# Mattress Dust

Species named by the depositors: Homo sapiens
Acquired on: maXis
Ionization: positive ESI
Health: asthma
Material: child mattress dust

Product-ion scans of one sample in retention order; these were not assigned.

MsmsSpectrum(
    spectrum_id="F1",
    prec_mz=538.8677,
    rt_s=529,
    peak_mz=np.array([133.086,177.114,144.078,166.090,283.264,419.231,334.185,289.153,333.191,421.239,413.292]),
    intensity=np.array([100,94,57,41,39,38,33,28,28,27,24])
)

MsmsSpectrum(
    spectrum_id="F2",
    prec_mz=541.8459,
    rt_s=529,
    peak_mz=np.array([541.845,144.077,333.187,133.087]),
    intensity=np.array([100,13,11,11])
)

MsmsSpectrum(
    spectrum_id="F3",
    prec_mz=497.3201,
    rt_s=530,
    peak_mz=np.array([497.319,133.086,289.160,166.091,377.214,333.185,144.077,177.113,421.242,419.229,221.141,494.313,102.065,375.198,233.064,494.810,481.257,495.330]),
    intensity=np.array([100,5,4,3,3,3,3,3,2,2,2,2,1,1,1,1,1,1])
)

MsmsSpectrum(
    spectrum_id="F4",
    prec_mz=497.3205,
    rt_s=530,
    peak_mz=np.array([497.320,333.190,144.076,133.087,377.214,177.111,494.816,421.246,481.258,289.167,166.089,494.308,221.136,419.228,375.196,385.262,277.095,463.259]),
    intensity=np.array([100,5,5,4,4,3,3,3,3,3,3,2,2,1,1,1,1,1])
)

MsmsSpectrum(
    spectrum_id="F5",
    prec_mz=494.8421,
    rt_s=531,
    peak_mz=np.array([177.112,133.085,144.077,377.215,333.190,221.138,289.163,399.269,166.091,375.198,378.223,371.240,481.264,463.248,427.215,421.236,482.266,331.172]),
    intensity=np.array([100,99,62,56,52,35,27,24,22,22,20,20,19,17,16,16,16,15])
)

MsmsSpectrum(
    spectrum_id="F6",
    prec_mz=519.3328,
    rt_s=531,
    peak_mz=np.array([519.332,517.371,162.989,144.081,133.087,516.826,359.211,333.191,188.106]),
    intensity=np.array([100,30,8,7,6,5,4,4,4])
)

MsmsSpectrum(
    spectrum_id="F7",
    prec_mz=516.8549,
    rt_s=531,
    peak_mz=np.array([144.077,177.113,166.088,333.187,375.215,221.131,133.088,377.217,289.165]),
    intensity=np.array([100,72,60,55,50,49,43,40,28])
)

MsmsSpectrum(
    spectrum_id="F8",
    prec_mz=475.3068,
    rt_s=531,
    peak_mz=np.array([475.306,473.344,133.085,177.110,144.077,377.212,437.236,333.190,289.161,472.296,472.803,221.137,399.271,102.068,375.205,378.217,421.239,166.089]),
    intensity=np.array([100,26,7,6,3,3,3,3,3,3,2,2,2,2,2,2,2,2])
)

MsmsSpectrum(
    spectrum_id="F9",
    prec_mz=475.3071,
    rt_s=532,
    peak_mz=np.array([475.306,473.345,133.086,177.110,144.077,333.188,377.210,221.137,472.795,289.162,188.105,463.250,375.206,419.225,450.274,166.093,472.293,437.234]),
    intensity=np.array([100,18,10,6,5,5,5,3,3,3,2,2,2,2,2,2,1,1])
)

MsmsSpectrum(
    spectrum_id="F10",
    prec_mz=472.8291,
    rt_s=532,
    peak_mz=np.array([133.086,177.113,333.189,144.075,377.216,221.137,413.285,289.164,375.198,277.095,437.237,421.243,419.224,287.149,282.280,124.079,134.092,210.120]),
    intensity=np.array([100,83,75,58,52,38,37,36,34,32,31,27,25,23,22,21,20,19])
)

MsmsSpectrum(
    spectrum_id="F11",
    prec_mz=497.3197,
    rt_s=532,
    peak_mz=np.array([497.320,144.077,177.113,289.164,333.190,133.086,131.076,427.209,494.301,377.213,481.264,166.083,495.323]),
    intensity=np.array([100,6,6,6,6,6,5,4,4,4,4,4,3])
)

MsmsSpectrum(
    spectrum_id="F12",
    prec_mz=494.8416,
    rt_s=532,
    peak_mz=np.array([177.114,166.088,333.188,133.086,377.219,144.076,289.165,419.221,427.210]),
    intensity=np.array([100,84,73,72,62,58,46,38,38])
)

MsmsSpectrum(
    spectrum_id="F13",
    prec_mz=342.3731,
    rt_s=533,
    peak_mz=np.array([342.373,298.345]),
    intensity=np.array([100,3])
)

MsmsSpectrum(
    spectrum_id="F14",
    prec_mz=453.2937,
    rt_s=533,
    peak_mz=np.array([453.293,177.111,333.189,450.285,450.788,133.086,377.217,233.065,437.236,166.090,144.077,221.141,289.162]),
    intensity=np.array([100,7,6,5,4,4,4,3,3,3,3,3,2])
)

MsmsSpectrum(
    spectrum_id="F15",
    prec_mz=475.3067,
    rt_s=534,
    peak_mz=np.array([475.306,473.344,333.186,133.087,472.797,144.077,177.113,166.082,472.294,437.236]),
    intensity=np.array([100,28,12,12,6,5,4,4,4,4])
)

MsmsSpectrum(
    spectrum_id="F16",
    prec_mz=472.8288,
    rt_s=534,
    peak_mz=np.array([333.186,133.085,177.112,102.068,166.087,289.153,377.212]),
    intensity=np.array([100,86,70,57,46,41,35])
)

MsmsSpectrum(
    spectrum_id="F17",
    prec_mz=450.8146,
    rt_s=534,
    peak_mz=np.array([177.112,375.197,333.188,133.087,377.218,369.305,437.238,435.222,438.243,144.075,289.164]),
    intensity=np.array([100,52,44,42,37,36,32,30,29,27,25])
)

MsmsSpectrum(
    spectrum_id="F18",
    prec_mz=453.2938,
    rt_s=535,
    peak_mz=np.array([453.294,437.240,144.077,133.084,450.783,333.187]),
    intensity=np.array([100,11,6,5,5,5])
)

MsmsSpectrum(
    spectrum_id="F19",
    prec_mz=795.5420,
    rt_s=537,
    peak_mz=np.array([795.542,795.446,795.082]),
    intensity=np.array([100,2,1])
)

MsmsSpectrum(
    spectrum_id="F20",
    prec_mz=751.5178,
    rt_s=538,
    peak_mz=np.array([751.517,751.424]),
    intensity=np.array([100,1])
)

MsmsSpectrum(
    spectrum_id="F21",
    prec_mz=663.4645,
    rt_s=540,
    peak_mz=np.array([663.465]),
    intensity=np.array([100])
)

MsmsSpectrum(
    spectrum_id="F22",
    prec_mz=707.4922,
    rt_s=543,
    peak_mz=np.array([707.489]),
    intensity=np.array([100])
)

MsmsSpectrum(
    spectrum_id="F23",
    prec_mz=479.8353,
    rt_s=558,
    peak_mz=np.array([133.088,177.111,166.094,289.162,144.077,134.094]),
    intensity=np.array([100,80,71,57,41,34])
)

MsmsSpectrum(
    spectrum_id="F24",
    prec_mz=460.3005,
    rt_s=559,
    peak_mz=np.array([460.299,457.341,333.201,133.084,166.088,144.078,457.797]),
    intensity=np.array([100,10,7,6,6,5,5])
)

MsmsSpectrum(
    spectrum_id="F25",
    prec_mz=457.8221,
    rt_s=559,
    peak_mz=np.array([133.085,333.188,177.109,375.199,413.287]),
    intensity=np.array([100,76,66,41,39])
)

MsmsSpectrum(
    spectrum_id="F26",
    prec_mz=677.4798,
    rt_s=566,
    peak_mz=np.array([677.481,675.432]),
    intensity=np.array([100,2])
)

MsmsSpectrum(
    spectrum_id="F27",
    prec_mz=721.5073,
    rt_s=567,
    peak_mz=np.array([721.507]),
    intensity=np.array([100])
)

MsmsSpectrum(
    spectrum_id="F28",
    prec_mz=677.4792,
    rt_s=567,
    peak_mz=np.array([677.480,133.088]),
    intensity=np.array([100,3])
)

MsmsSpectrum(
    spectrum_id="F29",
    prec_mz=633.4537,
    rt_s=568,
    peak_mz=np.array([633.454,631.448]),
    intensity=np.array([100,2])
)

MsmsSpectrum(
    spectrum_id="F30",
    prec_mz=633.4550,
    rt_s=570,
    peak_mz=np.array([633.455,633.378,632.409]),
    intensity=np.array([100,1,1])
)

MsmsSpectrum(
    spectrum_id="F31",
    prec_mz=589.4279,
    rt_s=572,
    peak_mz=np.array([589.428]),
    intensity=np.array([100])
)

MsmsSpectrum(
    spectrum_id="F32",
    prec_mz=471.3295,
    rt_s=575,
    peak_mz=np.array([471.329,307.105]),
    intensity=np.array([100,5])
)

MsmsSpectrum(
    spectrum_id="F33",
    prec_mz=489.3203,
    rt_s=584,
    peak_mz=np.array([489.322,133.086,177.113,481.258,333.176,375.201,377.215,437.235,144.077]),
    intensity=np.array([100,12,10,7,7,6,6,6,6])
)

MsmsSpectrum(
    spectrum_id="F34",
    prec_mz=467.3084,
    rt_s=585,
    peak_mz=np.array([467.306,177.112,144.073,270.315,333.185,464.793]),
    intensity=np.array([100,10,8,7,7,6])
)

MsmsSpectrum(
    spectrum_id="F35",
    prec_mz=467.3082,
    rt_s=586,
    peak_mz=np.array([467.306,133.085]),
    intensity=np.array([100,12])
)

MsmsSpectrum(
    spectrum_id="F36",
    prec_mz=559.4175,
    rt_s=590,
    peak_mz=np.array([559.417,556.386]),
    intensity=np.array([100,5])
)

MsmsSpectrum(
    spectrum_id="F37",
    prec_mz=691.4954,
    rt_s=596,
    peak_mz=np.array([691.495]),
    intensity=np.array([100])
)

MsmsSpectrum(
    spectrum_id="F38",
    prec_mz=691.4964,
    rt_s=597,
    peak_mz=np.array([691.496,133.085]),
    intensity=np.array([100,1])
)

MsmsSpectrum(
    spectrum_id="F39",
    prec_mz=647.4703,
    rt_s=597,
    peak_mz=np.array([647.472,647.394]),
    intensity=np.array([100,1])
)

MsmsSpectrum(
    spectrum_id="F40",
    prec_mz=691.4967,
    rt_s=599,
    peak_mz=np.array([691.496,691.683]),
    intensity=np.array([100,2])
)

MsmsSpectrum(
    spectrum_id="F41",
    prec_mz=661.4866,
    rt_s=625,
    peak_mz=np.array([661.486]),
    intensity=np.array([100])
)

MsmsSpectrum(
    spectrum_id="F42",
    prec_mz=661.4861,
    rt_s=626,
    peak_mz=np.array([661.486]),
    intensity=np.array([100])
)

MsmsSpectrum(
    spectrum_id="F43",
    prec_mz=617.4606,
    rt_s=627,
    peak_mz=np.array([617.461]),
    intensity=np.array([100])
)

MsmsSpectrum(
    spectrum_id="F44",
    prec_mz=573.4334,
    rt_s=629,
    peak_mz=np.array([573.434,133.090]),
    intensity=np.array([100,1])
)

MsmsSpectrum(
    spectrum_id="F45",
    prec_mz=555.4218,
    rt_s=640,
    peak_mz=np.array([555.422]),
    intensity=np.array([100])
)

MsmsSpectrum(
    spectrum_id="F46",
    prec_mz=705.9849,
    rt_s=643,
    peak_mz=np.array([133.084,144.077,166.091,333.196,254.149,177.109,210.112,358.275,377.218,188.105]),
    intensity=np.array([100,96,62,55,50,47,40,38,37,36])
)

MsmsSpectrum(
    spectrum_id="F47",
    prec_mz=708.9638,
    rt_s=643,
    peak_mz=np.array([708.965,188.101,144.079,133.083,177.113]),
    intensity=np.array([100,11,7,7,7])
)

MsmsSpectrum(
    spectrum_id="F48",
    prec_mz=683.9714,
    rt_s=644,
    peak_mz=np.array([166.090,144.079,133.086,377.212,177.110,188.106,221.142,254.140,253.294]),
    intensity=np.array([100,83,44,42,38,31,29,24,23])
)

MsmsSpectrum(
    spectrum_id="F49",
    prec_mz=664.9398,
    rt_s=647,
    peak_mz=np.array([664.940,144.075,177.113,188.104,421.241,133.087,221.140]),
    intensity=np.array([100,13,11,5,5,4,4])
)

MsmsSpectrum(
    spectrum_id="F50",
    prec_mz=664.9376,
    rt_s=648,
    peak_mz=np.array([664.937,177.112,210.119,144.073,166.089,221.135,377.216,133.087]),
    intensity=np.array([100,18,11,10,6,6,6,5])
)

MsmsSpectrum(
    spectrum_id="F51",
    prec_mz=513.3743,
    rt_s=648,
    peak_mz=np.array([513.375,511.395]),
    intensity=np.array([100,18])
)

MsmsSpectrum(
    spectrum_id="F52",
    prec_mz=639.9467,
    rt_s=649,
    peak_mz=np.array([133.087,144.077,166.090,188.103,177.113,333.174,377.213,221.137,309.198]),
    intensity=np.array([100,99,79,67,56,49,42,33,27])
)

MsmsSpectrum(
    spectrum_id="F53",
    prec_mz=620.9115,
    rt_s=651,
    peak_mz=np.array([620.911,144.076,188.099]),
    intensity=np.array([100,11,5])
)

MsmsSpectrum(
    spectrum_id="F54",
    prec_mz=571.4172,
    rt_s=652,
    peak_mz=np.array([571.418,287.140]),
    intensity=np.array([100,2])
)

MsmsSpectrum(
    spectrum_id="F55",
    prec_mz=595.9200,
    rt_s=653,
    peak_mz=np.array([166.089,133.086,177.111,144.075,333.189,421.244,377.209,102.066,188.102,375.202]),
    intensity=np.array([100,81,65,56,35,35,29,28,28,26])
)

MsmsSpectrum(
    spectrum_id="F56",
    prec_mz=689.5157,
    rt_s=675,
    peak_mz=np.array([689.519,687.512]),
    intensity=np.array([100,5])
)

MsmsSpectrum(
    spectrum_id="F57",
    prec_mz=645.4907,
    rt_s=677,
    peak_mz=np.array([645.491,309.276]),
    intensity=np.array([100,3])
)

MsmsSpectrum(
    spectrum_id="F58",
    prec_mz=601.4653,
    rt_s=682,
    peak_mz=np.array([601.465,599.448]),
    intensity=np.array([100,4])
)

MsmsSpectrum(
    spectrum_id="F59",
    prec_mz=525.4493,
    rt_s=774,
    peak_mz=np.array([525.450,523.434,522.595,523.597]),
    intensity=np.array([100,26,5,3])
)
